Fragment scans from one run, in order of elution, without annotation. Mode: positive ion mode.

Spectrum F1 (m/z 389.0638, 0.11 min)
#Peak m/z|Rel. Int.
116.9680|32
134.9792|5
152.9858|2
195.0357|100
197.2372|1
311.0046|1
329.0048|3
371.0526|16
389.0642|8

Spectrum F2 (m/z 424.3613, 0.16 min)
#Peak m/z|Rel. Int.
89.0622|18
127.1130|5
133.0860|29
149.0245|12
167.0285|13
177.1115|17
215.9833|6
239.1488|100
259.0093|11
259.9757|11
259.9849|9
277.9517|7
407.3324|43
424.3581|73

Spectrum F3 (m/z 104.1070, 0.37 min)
#Peak m/z|Rel. Int.
58.0638|94
59.0716|10
60.0798|100
69.0307|3
86.0568|4
87.0400|5
87.0468|2
88.0697|2

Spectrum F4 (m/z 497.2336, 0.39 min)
#Peak m/z|Rel. Int.
112.8958|1
136.9401|82
201.9382|2
202.9681|2
218.9431|55
234.9164|39
300.9470|26
300.9951|1
315.8971|1
316.9192|86
332.8940|17
398.9221|27
414.9030|4
497.2314|100

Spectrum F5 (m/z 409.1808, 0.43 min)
#Peak m/z|Rel. Int.
112.8958|13
114.8938|23
136.9395|11
176.8750|8
210.8731|4
212.8694|12
212.9721|6
234.9171|6
236.9141|2
308.8512|6
310.8466|45
310.9475|3
311.1114|3
409.1817|100

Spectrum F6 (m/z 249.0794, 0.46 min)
#Peak m/z|Rel. Int.
96.9258|2
99.0426|2
112.8965|4
114.8916|5
136.0733|63
150.9732|5
161.0931|2
165.0716|3
166.9508|56
171.1198|6
214.1490|4
217.1032|3
231.1391|12
249.0790|100

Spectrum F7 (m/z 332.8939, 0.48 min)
#Peak m/z|Rel. Int.
136.9398|100
176.8744|4
234.9162|73
272.9460|6
279.2413|2
332.8908|15

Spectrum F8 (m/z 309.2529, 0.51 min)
#Peak m/z|Rel. Int.
81.0711|3
112.8976|2
123.1149|12
125.0711|3
125.1022|2
196.0405|3
208.1414|7
209.1271|10
218.1309|5
236.1651|22
291.1986|2
292.2021|69
292.2327|2
309.2531|100

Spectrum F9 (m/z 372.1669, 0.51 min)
#Peak m/z|Rel. Int.
59.0615|2
109.1007|2
161.0999|12
165.0677|6
177.0943|4
201.0948|2
229.0368|1
253.1195|2
337.1697|11
337.3161|1
355.1130|24
356.2104|37
357.2193|6
372.1705|100

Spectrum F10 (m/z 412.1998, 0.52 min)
#Peak m/z|Rel. Int.
121.0636|4
412.1941|100

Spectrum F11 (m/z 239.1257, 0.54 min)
#Peak m/z|Rel. Int.
53.0420|3
57.0363|2
59.0510|16
77.0388|12
105.0326|76
117.0932|3
123.0396|3
161.1366|2
163.0745|100
180.9710|2
194.1903|4
221.0903|4
222.1887|3
239.1287|9

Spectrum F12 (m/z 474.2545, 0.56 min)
#Peak m/z|Rel. Int.
59.0629|100
60.0653|11
88.0733|14
88.0788|25
414.2070|78
414.2231|14

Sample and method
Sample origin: Mus musculus
This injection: method: positive ion mode; health: diabetic; material: Retina; genotype: db/db diabetic
Project: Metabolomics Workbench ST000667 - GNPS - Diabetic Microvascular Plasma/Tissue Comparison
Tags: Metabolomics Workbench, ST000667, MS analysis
